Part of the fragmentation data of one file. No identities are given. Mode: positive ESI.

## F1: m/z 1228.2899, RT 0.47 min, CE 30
strong (>30%): 93.0372 167.0555 239.0950 359.0282 417.0858
medium (5-30%): 91.0579 153.0733 225.0430 283.0309 299.0619 344.9765 418.0870 491.1052 492.1068

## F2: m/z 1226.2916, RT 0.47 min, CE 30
strong (>30%): 93.0373 167.0555 239.0950 283.0303 285.0096 299.0614 359.0288 417.0857 491.1048
medium (5-30%): 225.0432 301.0412 344.9769 415.0370 418.9955

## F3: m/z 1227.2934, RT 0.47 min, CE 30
strong (>30%): 93.0372 167.0557 239.0951 359.0286 417.0861 491.1049
medium (5-30%): 91.0580 153.0731 225.0432 285.0100 299.0615 301.0410 418.0862 492.1055

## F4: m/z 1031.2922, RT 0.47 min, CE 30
strong (>30%): 75.0267 91.0579 93.0372 167.0555 225.0429 239.0949 299.0615
medium (5-30%): 73.0475 240.0953 295.1033 359.0283 369.1216 417.0861 491.1035

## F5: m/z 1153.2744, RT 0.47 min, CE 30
strong (>30%): 93.0372 167.0555 239.0951 359.0282 417.0858 491.1046 492.1059
medium (5-30%): 91.0580 153.0729 225.0431 285.0097 344.9763 360.0283 418.0861

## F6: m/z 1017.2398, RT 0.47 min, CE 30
strong (>30%): 75.0267 91.0580 93.0372 359.0285 417.0860 491.1050 492.1055
medium (5-30%): 73.0475 153.0730 167.0556 299.0619 342.9973 360.0288 418.0863

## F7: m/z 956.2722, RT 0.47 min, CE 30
strong (>30%): 75.0268 91.0580 93.0372 167.0556 225.0430 239.0950 299.0618 417.0856
medium (5-30%): 73.0475 227.0223 283.0305 295.1032 359.0286 491.1059

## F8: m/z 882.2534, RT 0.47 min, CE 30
strong (>30%): 75.0267 91.0579 93.0372 167.0556 225.0429 239.0949
medium (5-30%): 73.0475 153.0732 221.0844 223.0634 295.1024 299.0613 359.0282 417.0860

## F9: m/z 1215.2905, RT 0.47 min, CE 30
strong (>30%): 93.0372 167.0555 211.0608 239.0951
medium (5-30%): 153.0732 169.0352 215.0890 223.0637 225.0429 241.0745 285.0096 359.0285 417.0858 553.1240

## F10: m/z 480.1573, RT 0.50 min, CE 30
strong (>30%): 209.2035 223.0637 225.0431 297.0829 299.0615
medium (5-30%): 91.0582 113.0601 151.0680 161.2066 167.0551 209.2140 328.1780 405.9371 460.2014

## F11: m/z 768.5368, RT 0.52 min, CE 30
strong (>30%): 376.2583
medium (5-30%): 302.1853 393.2848
weak (<5%): 293.1846 394.2690

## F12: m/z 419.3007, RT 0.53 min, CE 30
strong (>30%): 376.2584
medium (5-30%): 57.0705 302.1853
weak (<5%): 209.1280 292.2013 293.1849 394.2691
